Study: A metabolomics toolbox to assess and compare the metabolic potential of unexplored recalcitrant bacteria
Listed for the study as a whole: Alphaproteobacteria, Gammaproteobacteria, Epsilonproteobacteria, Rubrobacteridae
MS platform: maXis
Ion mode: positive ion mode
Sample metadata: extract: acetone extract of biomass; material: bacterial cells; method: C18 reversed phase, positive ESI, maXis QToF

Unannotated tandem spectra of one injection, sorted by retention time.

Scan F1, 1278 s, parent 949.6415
639.357 / 2, 711.381 / 1, 947.634 / 1, 949.641 / 100

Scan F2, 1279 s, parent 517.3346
311.295 / 2, 312.299 / 1, 517.334 / 100

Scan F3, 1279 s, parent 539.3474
311.293 / 2, 539.347 / 100

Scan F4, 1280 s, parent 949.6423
639.355 / 2, 711.378 / 1, 949.641 / 100

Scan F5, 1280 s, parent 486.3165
486.315 / 100

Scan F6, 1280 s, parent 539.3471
311.295 / 2, 312.297 / 1, 508.325 / 1, 539.347 / 100

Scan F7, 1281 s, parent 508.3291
245.147 / 1, 311.296 / 1, 443.313 / 1, 467.349 / 1, 508.329 / 100

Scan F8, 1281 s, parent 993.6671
993.668 / 100

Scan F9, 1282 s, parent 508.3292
467.349 / 1, 508.329 / 100

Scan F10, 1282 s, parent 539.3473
311.295 / 2, 508.329 / 1, 539.347 / 100

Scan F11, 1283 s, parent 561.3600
311.295 / 2, 312.298 / 1, 530.342 / 1, 530.842 / 1, 561.360 / 100

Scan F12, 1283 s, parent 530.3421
337.312 / 1, 530.343 / 100

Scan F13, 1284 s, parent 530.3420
311.294 / 1, 337.311 / 1, 530.342 / 100

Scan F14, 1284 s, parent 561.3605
311.294 / 3, 312.298 / 1, 530.342 / 2, 561.360 / 100

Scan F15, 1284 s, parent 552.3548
311.294 / 2, 337.311 / 2, 549.852 / 2, 552.355 / 100

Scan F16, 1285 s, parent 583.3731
311.295 / 2, 552.356 / 3, 552.858 / 2, 583.374 / 100

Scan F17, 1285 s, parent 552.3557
311.294 / 1, 337.310 / 1, 549.852 / 3, 550.352 / 1, 552.355 / 100

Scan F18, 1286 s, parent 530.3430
530.341 / 100

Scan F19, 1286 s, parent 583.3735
311.294 / 2, 552.356 / 4, 583.373 / 100

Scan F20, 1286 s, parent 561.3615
311.295 / 1, 530.341 / 1, 561.360 / 100

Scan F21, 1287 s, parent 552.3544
337.310 / 2, 549.851 / 4, 550.354 / 1, 550.853 / 1, 552.355 / 100

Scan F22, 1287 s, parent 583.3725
311.296 / 2, 552.354 / 2, 552.857 / 1, 583.373 / 100

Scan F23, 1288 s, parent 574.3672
95.086 / 2, 571.864 / 4, 572.366 / 3, 574.367 / 100

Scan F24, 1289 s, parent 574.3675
95.087 / 1, 213.222 / 1, 337.309 / 1, 571.864 / 2, 574.367 / 100

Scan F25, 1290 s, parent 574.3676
95.085 / 1, 337.311 / 2, 574.368 / 100

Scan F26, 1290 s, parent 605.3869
311.295 / 2, 469.326 / 4, 574.369 / 4, 605.387 / 100

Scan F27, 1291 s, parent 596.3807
595.380 / 6, 596.382 / 100

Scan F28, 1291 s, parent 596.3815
595.380 / 5, 596.381 / 100

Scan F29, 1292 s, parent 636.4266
303.190 / 3, 379.189 / 6, 380.190 / 1, 396.216 / 1, 483.288 / 1, 605.386 / 2, 605.885 / 1, 636.422 / 100

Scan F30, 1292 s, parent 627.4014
596.383 / 7, 596.883 / 5, 627.400 / 100

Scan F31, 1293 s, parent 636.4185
62.982 / 1, 226.952 / 1, 303.191 / 3, 379.189 / 7, 380.193 / 2, 605.390 / 1, 634.398 / 1, 636.423 / 100

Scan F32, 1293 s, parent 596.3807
595.380 / 5, 596.381 / 100

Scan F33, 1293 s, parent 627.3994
596.382 / 8, 625.443 / 3, 627.401 / 100

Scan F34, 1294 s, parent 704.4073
226.951 / 3, 379.189 / 5, 636.423 / 100, 637.410 / 66, 638.413 / 21, 639.411 / 7, 702.450 / 3

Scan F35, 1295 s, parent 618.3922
598.428 / 5, 616.396 / 5, 616.442 / 6, 618.394 / 100

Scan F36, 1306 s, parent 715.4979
124.088 / 3, 311.295 / 3, 715.497 / 100

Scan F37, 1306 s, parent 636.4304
226.951 / 4, 379.190 / 2, 634.397 / 1, 634.461 / 1, 636.423 / 100

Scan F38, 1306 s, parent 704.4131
90.977 / 3, 226.952 / 7, 396.216 / 3, 636.425 / 100, 637.425 / 40, 638.420 / 12, 702.490 / 5

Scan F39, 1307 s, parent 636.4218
90.977 / 1, 226.951 / 6, 303.191 / 1, 379.188 / 1, 396.216 / 2, 634.400 / 2, 634.444 / 1, 636.423 / 100

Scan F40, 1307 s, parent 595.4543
594.383 / 20, 594.887 / 10, 595.381 / 14, 595.455 / 100

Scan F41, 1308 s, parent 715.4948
309.279 / 3, 715.497 / 100

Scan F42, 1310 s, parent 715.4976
124.088 / 2, 309.279 / 2, 311.295 / 2, 715.497 / 100

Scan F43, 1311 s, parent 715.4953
309.277 / 2, 311.295 / 2, 715.497 / 100

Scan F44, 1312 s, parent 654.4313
651.937 / 4, 652.403 / 5, 654.432 / 100

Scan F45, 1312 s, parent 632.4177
90.976 / 9, 226.952 / 21, 396.217 / 4, 629.922 / 6, 630.414 / 3, 632.418 / 100

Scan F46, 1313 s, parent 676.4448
636.424 / 58, 637.426 / 20, 638.422 / 5, 673.949 / 4, 676.444 / 100

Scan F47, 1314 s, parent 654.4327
651.937 / 7, 652.403 / 6, 654.431 / 100

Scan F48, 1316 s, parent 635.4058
90.977 / 17, 226.952 / 46, 396.215 / 8, 632.919 / 29, 633.420 / 28, 633.457 / 13, 635.407 / 100

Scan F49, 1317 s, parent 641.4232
639.411 / 8, 641.423 / 100

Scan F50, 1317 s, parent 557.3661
557.367 / 100, 557.438 / 35

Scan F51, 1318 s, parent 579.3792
578.372 / 3, 579.380 / 100, 579.424 / 6

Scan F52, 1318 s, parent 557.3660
557.366 / 100, 557.439 / 13

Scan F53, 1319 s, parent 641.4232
639.407 / 5, 639.909 / 2, 641.423 / 100

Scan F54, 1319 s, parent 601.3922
598.908 / 4, 601.392 / 100

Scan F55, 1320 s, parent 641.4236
639.422 / 3, 641.423 / 100

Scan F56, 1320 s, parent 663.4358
662.431 / 13, 662.925 / 8, 663.436 / 100

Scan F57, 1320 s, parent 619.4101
618.403 / 13, 618.903 / 11, 619.410 / 100

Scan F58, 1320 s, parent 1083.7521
636.422 / 5, 1081.732 / 12, 1083.751 / 100

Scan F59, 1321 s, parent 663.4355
662.429 / 15, 662.932 / 12, 663.436 / 100

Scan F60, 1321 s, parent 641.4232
639.410 / 5, 641.423 / 100
